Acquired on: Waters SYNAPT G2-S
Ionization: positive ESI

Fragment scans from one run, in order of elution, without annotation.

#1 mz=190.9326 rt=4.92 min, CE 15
105.072, 43; 106.077, 40; 107.047, 100; 130.079, 62; 147.119, 48; 161.096, 79; 164.117, 60; 168.931, 48; 174.135, 50

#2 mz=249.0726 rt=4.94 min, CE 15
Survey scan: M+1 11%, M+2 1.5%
132.904, 53; 149.906, 100; 161.060, 11; 167.918, 15; 191.073, 13; 192.912, 17; 203.103, 15; 213.784, 11; 228.931, 11; 240.126, 12

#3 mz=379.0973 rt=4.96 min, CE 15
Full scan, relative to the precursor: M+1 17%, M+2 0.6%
105.073, 91; 119.049, 50; 143.087, 100; 155.084, 62; 158.042, 57; 167.916, 75; 216.144, 85; 308.099, 57; 316.791, 54; 338.029, 75

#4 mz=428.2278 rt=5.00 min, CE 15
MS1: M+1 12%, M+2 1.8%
211.140, 10; 218.080, 10; 224.135, 13; 247.175, 10; 255.100, 11; 255.157, 10; 304.081, 75; 305.085, 48; 306.096, 17; 428.226, 100

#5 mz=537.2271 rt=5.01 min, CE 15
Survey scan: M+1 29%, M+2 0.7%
298.080, 5; 301.267, 7; 343.185, 28; 345.201, 6; 360.106, 9; 360.113, 33; 361.189, 32; 361.199, 100; 362.199, 21; 362.206, 7

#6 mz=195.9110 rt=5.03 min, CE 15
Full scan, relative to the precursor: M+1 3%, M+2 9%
109.103, 100; 110.075, 85; 124.052, 94; 136.021, 82; 139.073, 91; 141.073, 79; 143.088, 47; 152.060, 47; 165.068, 97; 182.102, 41

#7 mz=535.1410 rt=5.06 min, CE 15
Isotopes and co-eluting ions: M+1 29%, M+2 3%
109.104, 28; 302.073, 28; 314.099, 37; 329.063, 58; 332.763, 51; 340.795, 28; 343.184, 60; 359.108, 70; 361.199, 100; 417.771, 27

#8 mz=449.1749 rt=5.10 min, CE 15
107.085, 5; 115.058, 5; 123.045, 9; 138.092, 5; 144.102, 5; 149.060, 4; 227.123, 8; 276.157, 100; 277.160, 6; 449.172, 25

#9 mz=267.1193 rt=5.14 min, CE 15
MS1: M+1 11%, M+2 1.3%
103.055, 10; 116.964, 9; 121.068, 8; 127.946, 9; 133.103, 15; 152.068, 13; 225.821, 9; 244.863, 10; 260.873, 13; 267.119, 100

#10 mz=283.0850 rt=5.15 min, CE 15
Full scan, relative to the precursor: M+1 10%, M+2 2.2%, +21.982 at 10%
105.071, 58; 134.097, 80; 153.069, 60; 173.064, 75; 179.038, 84; 185.093, 100; 187.098, 58; 211.130, 58; 221.086, 65; 258.797, 84

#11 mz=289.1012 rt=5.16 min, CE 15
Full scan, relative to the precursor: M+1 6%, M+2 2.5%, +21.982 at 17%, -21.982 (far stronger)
108.043, 62; 117.000, 100; 130.978, 60; 138.034, 77; 154.063, 52; 161.029, 73; 173.079, 54; 181.783, 52; 184.118, 100; 200.158, 58

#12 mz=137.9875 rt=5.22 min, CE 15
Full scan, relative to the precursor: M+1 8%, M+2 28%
100.955, 100; 115.051, 76

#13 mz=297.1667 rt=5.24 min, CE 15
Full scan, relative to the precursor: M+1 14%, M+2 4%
121.062, 58; 124.989, 62; 126.970, 72; 137.057, 66; 144.079, 68; 175.070, 62; 183.012, 60; 209.874, 100; 221.044, 78; 223.118, 100

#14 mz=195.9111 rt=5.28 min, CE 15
109.054, 37; 112.950, 40; 113.940, 46; 113.964, 35; 115.056, 100; 135.046, 34; 141.070, 56; 157.066, 46; 160.102, 46; 190.175, 58

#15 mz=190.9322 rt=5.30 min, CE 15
105.068, 40; 119.087, 44; 121.066, 70; 123.082, 100; 130.079, 56; 135.043, 62; 137.060, 76; 149.095, 36; 167.086, 40; 173.094, 34

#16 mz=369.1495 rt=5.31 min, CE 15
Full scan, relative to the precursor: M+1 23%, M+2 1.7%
117.989, 49; 160.982, 68; 228.160, 100; 259.103, 52; 271.807, 54; 287.842, 81; 293.973, 90; 311.115, 59; 321.144, 75; 356.709, 59

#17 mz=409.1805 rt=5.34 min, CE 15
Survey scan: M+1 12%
131.060, 62; 155.062, 56; 166.005, 48; 189.019, 49; 200.022, 65; 203.067, 48; 233.026, 49; 233.116, 65; 254.808, 49; 400.872, 100

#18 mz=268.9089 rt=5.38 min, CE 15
107.049, 53; 120.081, 49; 132.084, 72; 132.904, 51; 141.070, 100; 166.935, 62; 178.912, 60; 183.115, 55; 204.113, 49; 254.204, 70

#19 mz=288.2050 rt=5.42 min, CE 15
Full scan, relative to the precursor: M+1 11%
129.078, 30; 144.102, 70; 145.107, 100; 188.971, 23; 189.022, 25; 227.126, 24; 228.127, 62; 229.137, 35; 285.140, 28; 288.202, 23

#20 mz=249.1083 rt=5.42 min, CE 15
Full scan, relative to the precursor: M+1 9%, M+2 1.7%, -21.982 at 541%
100.026, 12; 108.995, 9; 132.903, 100; 140.014, 11; 149.904, 83; 151.176, 14; 151.923, 10; 167.915, 30; 181.874, 11; 203.101, 9

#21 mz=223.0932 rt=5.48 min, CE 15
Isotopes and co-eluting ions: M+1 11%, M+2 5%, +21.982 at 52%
107.062, 48; 132.901, 74; 132.906, 38; 133.914, 37; 149.906, 100; 150.913, 75; 180.046, 40; 180.811, 50; 182.084, 38; 185.096, 58

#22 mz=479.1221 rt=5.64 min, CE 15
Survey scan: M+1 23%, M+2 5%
105.867, 100; 181.902, 28; 265.139, 25; 286.971, 36; 303.155, 27; 329.154, 30; 361.399, 22; 449.996, 27; 458.221, 35; 458.722, 23

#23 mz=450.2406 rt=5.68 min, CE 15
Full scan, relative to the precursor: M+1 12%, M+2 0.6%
183.120, 6; 192.023, 8; 210.131, 6; 245.135, 8; 273.132, 6; 273.141, 6; 275.161, 7; 371.142, 6; 407.167, 8; 450.239, 100

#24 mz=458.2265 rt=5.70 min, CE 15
159.118, 100; 175.996, 100; 211.088, 67; 213.115, 67; 225.081, 82; 228.957, 57; 258.881, 67; 265.168, 63; 319.975, 59; 355.155, 78

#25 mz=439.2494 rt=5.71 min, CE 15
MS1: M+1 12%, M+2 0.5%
131.083, 36; 138.075, 38; 157.873, 37; 165.053, 37; 218.134, 51; 247.129, 88; 248.047, 63; 267.153, 100; 318.078, 52; 380.762, 37

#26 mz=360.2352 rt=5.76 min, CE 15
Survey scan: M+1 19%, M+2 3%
105.074, 78; 119.085, 100; 129.069, 72; 131.153, 82; 174.139, 73; 180.025, 63; 194.102, 84; 207.985, 82; 269.811, 61; 280.080, 69

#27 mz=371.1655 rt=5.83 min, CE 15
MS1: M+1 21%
127.970, 82; 128.002, 100; 137.130, 89; 143.075, 100; 181.001, 76; 182.050, 76; 207.090, 73; 310.101, 91; 325.036, 71; 371.162, 80

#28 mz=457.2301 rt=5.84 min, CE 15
126.949, 35; 151.074, 39; 180.094, 38; 197.889, 34; 255.011, 41; 283.186, 100; 314.167, 41; 332.133, 35; 418.129, 45; 424.084, 35

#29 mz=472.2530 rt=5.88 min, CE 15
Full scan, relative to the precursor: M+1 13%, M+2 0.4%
128.060, 2; 219.168, 2; 225.123, 2; 263.131, 2; 263.141, 2; 279.126, 10; 300.153, 22; 300.165, 3; 331.807, 2; 472.254, 100

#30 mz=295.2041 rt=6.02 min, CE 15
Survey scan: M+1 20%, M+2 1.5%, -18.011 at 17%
110.975, 69; 155.086, 71; 156.090, 81; 179.086, 70; 181.099, 94; 191.083, 72; 195.109, 70; 228.138, 87; 277.196, 77; 295.205, 100

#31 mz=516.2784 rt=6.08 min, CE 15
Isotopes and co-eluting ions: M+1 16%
116.063, 5; 132.040, 6; 165.090, 37; 166.094, 16; 203.074, 5; 222.951, 6; 261.149, 13; 310.295, 5; 313.147, 6; 516.278, 100

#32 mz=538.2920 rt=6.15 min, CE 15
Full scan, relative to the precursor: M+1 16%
251.174, 55; 299.088, 45; 329.217, 45; 336.822, 46; 361.172, 51; 362.203, 45; 363.210, 55; 365.191, 53; 365.232, 51; 538.297, 100

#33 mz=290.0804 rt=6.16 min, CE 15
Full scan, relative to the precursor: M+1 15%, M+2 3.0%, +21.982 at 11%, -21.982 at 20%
103.054, 40; 107.050, 28; 118.946, 46; 131.049, 100; 137.060, 48; 158.075, 18; 168.135, 49; 207.097, 22; 208.109, 17; 217.097, 22

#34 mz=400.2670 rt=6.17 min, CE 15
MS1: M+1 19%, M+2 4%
132.991, 22; 141.016, 20; 147.081, 20; 190.091, 30; 217.145, 57; 276.083, 37; 278.099, 20; 320.123, 100; 370.126, 20; 400.263, 20

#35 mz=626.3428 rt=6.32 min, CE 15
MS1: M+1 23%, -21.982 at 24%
130.085, 30; 213.158, 34; 320.244, 63; 337.251, 44; 412.277, 36; 413.286, 100; 435.205, 48; 451.241, 33; 589.766, 51; 626.343, 62

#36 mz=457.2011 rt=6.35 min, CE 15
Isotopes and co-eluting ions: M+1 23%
281.171, 100; 282.174, 26; 325.363, 4; 376.112, 4; 457.200, 9

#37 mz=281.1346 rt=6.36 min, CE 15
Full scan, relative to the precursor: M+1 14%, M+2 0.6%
127.053, 37; 129.070, 30; 134.096, 31; 141.071, 34; 157.065, 38; 165.072, 44; 169.100, 43; 182.095, 31; 210.129, 29; 281.137, 100

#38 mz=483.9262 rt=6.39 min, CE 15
310.139, 100; 311.144, 17

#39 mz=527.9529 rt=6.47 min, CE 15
142.080, 14; 199.022, 16; 223.020, 13; 294.134, 51; 294.141, 23; 351.215, 27; 353.206, 15; 353.227, 100; 354.240, 13; 418.213, 16

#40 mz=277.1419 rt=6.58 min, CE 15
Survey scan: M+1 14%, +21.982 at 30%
117.070, 100; 119.083, 46; 147.080, 44; 160.088, 35; 166.136, 64; 171.037, 45; 173.050, 49; 179.076, 35; 201.046, 80; 250.859, 35

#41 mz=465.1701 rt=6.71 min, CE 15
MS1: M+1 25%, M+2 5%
123.028, 23; 133.105, 26; 173.992, 23; 183.117, 21; 271.203, 21; 289.138, 100; 290.140, 47; 291.113, 29; 291.157, 52; 345.122, 32

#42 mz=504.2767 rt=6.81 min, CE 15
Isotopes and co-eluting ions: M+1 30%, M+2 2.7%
109.101, 18; 126.020, 13; 131.050, 18; 165.092, 16; 206.153, 13; 281.182, 26; 297.101, 18; 329.166, 50; 329.175, 100; 330.174, 27

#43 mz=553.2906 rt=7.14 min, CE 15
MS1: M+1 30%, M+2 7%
109.100, 31; 334.136, 35; 336.200, 35; 361.027, 34; 379.244, 73; 416.218, 37; 511.219, 92; 512.230, 53; 512.242, 51; 553.292, 100

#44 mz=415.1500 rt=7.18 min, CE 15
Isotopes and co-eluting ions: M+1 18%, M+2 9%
105.069, 72; 119.086, 60; 142.937, 73; 147.115, 100; 159.171, 52; 230.117, 55; 289.157, 72; 317.801, 71; 347.759, 64; 409.718, 55

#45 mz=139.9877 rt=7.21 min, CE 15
102.956, 18; 113.041, 56; 115.054, 100; 129.070, 26

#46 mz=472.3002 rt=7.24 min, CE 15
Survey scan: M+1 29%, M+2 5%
109.100, 4; 299.056, 4; 332.715, 4; 379.276, 3; 454.290, 71; 455.293, 26; 456.291, 5; 472.298, 100

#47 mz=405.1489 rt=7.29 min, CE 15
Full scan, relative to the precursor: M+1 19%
107.017, 59; 121.102, 59; 178.056, 78; 184.138, 94; 191.089, 100; 270.102, 78; 337.252, 57; 338.283, 65; 361.238, 67; 405.146, 83

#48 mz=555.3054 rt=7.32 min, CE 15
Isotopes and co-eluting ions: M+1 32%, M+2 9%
149.132, 7; 189.001, 12; 274.107, 8; 321.136, 8; 333.203, 11; 343.096, 10; 383.220, 7; 383.973, 8; 484.763, 13; 555.304, 100

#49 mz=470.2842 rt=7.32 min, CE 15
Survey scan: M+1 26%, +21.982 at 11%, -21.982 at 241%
105.956, 16; 141.017, 14; 167.087, 21; 256.008, 16; 297.144, 19; 411.139, 12; 456.278, 18; 465.498, 13; 468.510, 12; 470.281, 100

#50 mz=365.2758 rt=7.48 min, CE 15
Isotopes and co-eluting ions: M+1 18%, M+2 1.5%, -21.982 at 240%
105.071, 83; 121.097, 63; 129.047, 85; 143.950, 65; 153.039, 71; 163.040, 68; 220.109, 80; 221.080, 68; 258.073, 68; 260.202, 100

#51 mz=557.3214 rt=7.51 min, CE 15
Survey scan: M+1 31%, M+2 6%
130.086, 15; 132.089, 16; 142.937, 31; 335.217, 16; 438.286, 22; 438.297, 83; 439.294, 22; 460.281, 25; 477.154, 15; 557.324, 100

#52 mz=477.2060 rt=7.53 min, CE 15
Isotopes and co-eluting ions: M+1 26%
164.999, 53; 183.120, 39; 187.115, 37; 304.227, 46; 312.100, 42; 328.021, 42; 438.296, 100; 447.082, 40; 462.251, 41; 477.206, 93

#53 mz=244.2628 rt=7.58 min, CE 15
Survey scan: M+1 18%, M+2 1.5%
128.062, 75; 142.874, 75; 145.101, 61; 147.103, 94; 148.083, 100; 149.133, 53; 158.102, 64; 159.115, 50; 161.100, 42; 169.076, 69

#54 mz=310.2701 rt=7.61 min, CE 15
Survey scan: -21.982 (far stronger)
124.929, 79; 139.953, 34; 162.803, 43; 186.090, 34; 228.009, 48; 252.268, 38; 258.824, 38; 274.094, 38; 290.174, 36; 310.269, 100

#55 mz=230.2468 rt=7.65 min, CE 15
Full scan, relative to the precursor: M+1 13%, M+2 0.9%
126.089, 66; 129.071, 84; 148.922, 76; 154.065, 89; 157.101, 87; 185.098, 68; 205.159, 100; 209.210, 87; 210.822, 84; 212.118, 66

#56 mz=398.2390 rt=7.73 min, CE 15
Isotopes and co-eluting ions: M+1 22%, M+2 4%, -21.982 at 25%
398.239, 100

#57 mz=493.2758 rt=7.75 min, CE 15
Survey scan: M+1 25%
164.076, 16; 178.999, 15; 194.034, 17; 204.061, 15; 320.260, 21; 332.898, 16; 362.186, 21; 376.258, 30; 381.900, 16; 493.278, 100

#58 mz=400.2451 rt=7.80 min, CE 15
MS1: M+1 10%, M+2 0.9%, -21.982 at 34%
105.071, 15; 121.103, 28; 147.114, 23; 251.172, 20; 266.112, 18; 278.131, 15; 322.310, 18; 355.220, 15; 398.714, 25; 400.241, 100

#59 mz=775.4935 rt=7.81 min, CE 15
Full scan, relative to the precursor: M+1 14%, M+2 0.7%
171.061, 100; 309.081, 57; 399.240, 62; 423.234, 66; 442.202, 66; 474.718, 71; 637.402, 44; 664.559, 48; 679.266, 41; 747.184, 48

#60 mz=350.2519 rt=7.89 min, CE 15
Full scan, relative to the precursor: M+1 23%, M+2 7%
109.099, 31; 115.094, 42; 120.885, 33; 121.072, 40; 143.089, 100; 144.094, 27; 148.086, 25; 171.099, 45; 257.227, 29; 261.281, 42

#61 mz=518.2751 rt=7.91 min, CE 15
127.065, 41; 187.150, 48; 199.022, 42; 260.127, 42; 298.237, 90; 313.874, 39; 433.169, 39; 460.839, 39; 514.990, 51; 518.271, 100

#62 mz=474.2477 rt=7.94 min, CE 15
141.010, 67; 149.999, 54; 230.733, 54; 243.037, 62; 313.987, 50; 348.338, 81; 405.247, 100; 405.757, 58; 437.200, 48; 442.415, 52

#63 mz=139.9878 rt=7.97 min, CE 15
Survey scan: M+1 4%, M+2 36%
100.061, 39; 103.933, 100; 110.007, 69; 119.864, 82

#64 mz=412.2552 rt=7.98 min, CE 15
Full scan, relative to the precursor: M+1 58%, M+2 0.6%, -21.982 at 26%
111.079, 10; 149.098, 13; 275.945, 14; 325.266, 14; 326.140, 18; 327.187, 15; 339.171, 16; 355.084, 11; 379.206, 12; 412.252, 100

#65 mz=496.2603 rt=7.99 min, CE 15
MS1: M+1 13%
228.006, 16; 260.089, 23; 323.291, 100; 353.786, 21; 373.027, 18; 381.281, 16; 417.265, 15; 488.431, 16; 496.259, 76; 496.266, 36

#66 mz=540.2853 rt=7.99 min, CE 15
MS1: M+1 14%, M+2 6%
138.057, 38; 289.335, 49; 335.306, 38; 340.175, 56; 393.230, 36; 393.260, 100; 522.092, 43; 533.666, 39; 536.944, 49; 537.727, 36

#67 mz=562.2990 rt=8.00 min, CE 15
292.120, 44; 303.195, 44; 378.894, 40; 394.214, 46; 431.728, 46; 442.875, 50; 442.918, 100; 465.114, 79; 468.243, 50; 546.371, 56

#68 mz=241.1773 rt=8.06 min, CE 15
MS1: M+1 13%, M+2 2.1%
112.020, 100; 124.087, 29; 128.060, 35; 152.063, 55; 154.062, 37; 158.887, 29; 168.080, 43; 170.111, 29; 181.086, 86; 239.175, 39

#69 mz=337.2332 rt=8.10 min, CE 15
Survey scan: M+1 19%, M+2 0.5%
174.843, 17; 175.151, 21; 216.125, 23; 270.005, 20; 293.053, 25; 303.229, 24; 315.726, 19; 323.112, 28; 329.685, 18; 337.231, 100

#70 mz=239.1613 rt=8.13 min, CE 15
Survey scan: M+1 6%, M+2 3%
137.022, 54; 148.991, 66; 158.897, 71; 163.083, 54; 165.069, 49; 179.910, 51; 184.115, 54; 213.051, 100

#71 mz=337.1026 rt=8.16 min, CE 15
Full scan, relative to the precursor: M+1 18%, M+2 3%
113.877, 32; 192.124, 23; 212.973, 24; 227.079, 21; 229.975, 23; 278.010, 30; 305.104, 31; 310.137, 31; 311.842, 41; 337.100, 100

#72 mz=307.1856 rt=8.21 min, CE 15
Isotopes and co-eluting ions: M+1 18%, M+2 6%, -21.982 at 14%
110.105, 68; 118.874, 37; 122.976, 42; 129.070, 39; 152.142, 61; 187.054, 37; 207.878, 100; 227.885, 34; 246.024, 59

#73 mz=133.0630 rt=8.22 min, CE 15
117.045, 100

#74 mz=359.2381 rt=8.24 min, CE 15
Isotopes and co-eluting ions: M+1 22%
134.075, 1; 184.238, 1; 201.005, 1; 267.311, 1; 269.241, 1; 269.247, 2; 274.996, 1; 290.679, 3; 314.254, 1; 359.238, 100

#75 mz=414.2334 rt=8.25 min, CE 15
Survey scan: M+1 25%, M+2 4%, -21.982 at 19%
329.170, 3; 330.172, 1; 337.183, 1; 368.663, 1; 371.951, 1; 396.224, 24; 397.219, 3; 397.229, 7; 398.224, 1; 414.234, 100

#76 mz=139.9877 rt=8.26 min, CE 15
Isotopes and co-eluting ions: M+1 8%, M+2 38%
100.957, 100; 108.938, 79; 122.711, 88

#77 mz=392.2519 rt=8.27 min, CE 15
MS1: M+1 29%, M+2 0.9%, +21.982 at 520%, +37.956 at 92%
109.990, 51; 149.026, 100; 157.009, 54; 163.072, 58; 177.105, 61; 179.046, 54; 187.110, 54; 207.111, 61; 210.036, 93; 353.112, 49

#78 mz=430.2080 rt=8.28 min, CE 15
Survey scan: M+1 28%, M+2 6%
112.987, 69; 116.992, 58; 143.047, 73; 145.100, 100; 172.988, 45; 196.960, 88; 286.844, 76; 342.230, 55; 392.155, 55; 393.101, 48

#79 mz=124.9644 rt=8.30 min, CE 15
103.050, 41; 107.060, 67; 107.973, 53; 109.063, 49; 111.118, 100; 114.012, 64; 117.955, 41; 118.149, 71

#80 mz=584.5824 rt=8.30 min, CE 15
111.041, 65; 155.803, 56; 184.888, 61; 331.867, 65; 340.081, 100; 479.246, 77; 516.705, 81; 517.788, 67; 525.274, 84; 556.351, 58

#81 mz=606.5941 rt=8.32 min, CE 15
318.320, 25; 355.132, 22; 404.825, 24; 407.656, 26; 495.235, 36; 505.185, 29; 525.237, 23; 527.967, 25; 569.948, 22; 606.591, 100

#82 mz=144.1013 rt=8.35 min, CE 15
101.039, 73; 106.137, 74; 144.100, 100

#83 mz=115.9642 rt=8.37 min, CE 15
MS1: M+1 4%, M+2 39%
102.717, 53; 103.081, 65; 105.754, 89; 106.471, 54; 106.673, 62; 108.139, 66; 108.606, 100; 109.063, 80; 109.408, 71; 112.567, 54

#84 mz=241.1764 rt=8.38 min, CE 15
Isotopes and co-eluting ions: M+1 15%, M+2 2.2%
104.907, 100; 118.975, 84; 122.100, 47; 154.933, 44

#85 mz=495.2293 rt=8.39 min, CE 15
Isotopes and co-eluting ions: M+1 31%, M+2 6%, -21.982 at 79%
135.121, 48; 197.914, 27; 241.164, 100; 293.113, 25; 327.135, 31; 341.721, 60; 431.806, 39; 458.920, 67; 480.158, 37; 495.232, 36

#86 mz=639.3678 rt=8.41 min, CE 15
271.208, 64; 305.795, 78; 312.387, 53; 451.834, 73; 512.933, 69; 551.581, 96; 577.895, 82; 580.241, 82; 590.372, 69; 639.365, 100

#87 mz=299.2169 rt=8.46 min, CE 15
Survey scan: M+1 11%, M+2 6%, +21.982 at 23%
117.962, 100; 122.005, 73; 127.870, 74; 134.057, 84; 175.098, 77; 187.050, 97; 236.146, 90; 259.121, 77; 284.156, 90; 299.216, 97

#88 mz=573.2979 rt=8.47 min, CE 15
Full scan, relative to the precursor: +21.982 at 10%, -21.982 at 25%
246.885, 54; 282.342, 48; 318.869, 51; 332.185, 64; 349.759, 59; 357.661, 48; 405.051, 100; 487.175, 75; 537.285, 46; 544.262, 57

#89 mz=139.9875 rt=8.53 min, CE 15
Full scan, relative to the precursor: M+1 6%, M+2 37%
135.969, 100

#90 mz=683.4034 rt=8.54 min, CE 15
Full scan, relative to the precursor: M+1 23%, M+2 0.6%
310.314, 9; 316.998, 8; 355.060, 18; 394.799, 10; 495.899, 14; 574.345, 8; 670.097, 10; 671.042, 14; 680.517, 9; 683.402, 100

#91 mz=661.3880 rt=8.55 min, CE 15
111.042, 14; 360.815, 11; 401.195, 21; 442.798, 10; 469.839, 15; 517.598, 44; 533.343, 17; 534.729, 13; 610.676, 10; 661.384, 100

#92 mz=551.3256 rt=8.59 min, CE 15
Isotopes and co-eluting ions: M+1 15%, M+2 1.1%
220.842, 3; 257.132, 4; 331.803, 3; 430.848, 3; 449.237, 4; 510.274, 4; 533.608, 4; 535.214, 4; 537.530, 3; 551.325, 100

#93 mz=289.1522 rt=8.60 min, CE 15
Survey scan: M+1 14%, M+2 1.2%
155.087, 100; 157.045, 52; 162.049, 31; 162.993, 35; 168.907, 31; 203.063, 65; 215.065, 48; 223.058, 80; 263.108, 59; 273.905, 89

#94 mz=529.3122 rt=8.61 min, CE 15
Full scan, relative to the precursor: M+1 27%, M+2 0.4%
165.088, 4; 322.866, 4; 331.173, 4; 403.058, 3; 413.221, 3; 463.246, 4; 496.258, 5; 524.453, 5; 525.899, 4; 529.313, 100

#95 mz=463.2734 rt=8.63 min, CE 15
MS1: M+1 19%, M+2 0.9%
155.932, 8; 173.191, 6; 184.074, 8; 200.143, 11; 211.817, 7; 236.018, 7; 427.401, 8; 430.930, 7; 447.869, 8; 463.271, 100

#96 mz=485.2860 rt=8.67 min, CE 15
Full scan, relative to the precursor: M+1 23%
111.042, 18; 216.840, 19; 233.013, 17; 235.978, 15; 310.137, 15; 359.177, 15; 443.149, 17; 456.319, 24; 485.279, 100; 485.291, 36

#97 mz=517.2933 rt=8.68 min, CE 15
106.948, 46; 245.192, 30; 268.167, 24; 313.324, 24; 315.176, 33; 339.051, 30; 365.003, 25; 380.736, 27; 515.628, 24; 517.293, 100

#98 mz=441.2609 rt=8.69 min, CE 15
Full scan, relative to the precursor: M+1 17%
168.007, 18; 189.163, 19; 309.272, 100; 309.279, 40; 310.280, 30; 336.858, 17; 368.129, 14; 403.104, 16; 428.246, 20; 441.263, 15

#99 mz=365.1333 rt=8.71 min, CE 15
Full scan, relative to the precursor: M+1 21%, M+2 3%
122.837, 5; 129.824, 5; 162.030, 5; 166.934, 4; 176.923, 4; 178.200, 5; 181.131, 6; 243.102, 6; 267.819, 4; 365.133, 100

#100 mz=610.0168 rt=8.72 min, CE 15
389.871, 5; 443.190, 4; 464.009, 5; 495.251, 4; 530.546, 5; 581.316, 4; 587.933, 4; 604.838, 5; 605.584, 4; 610.014, 100
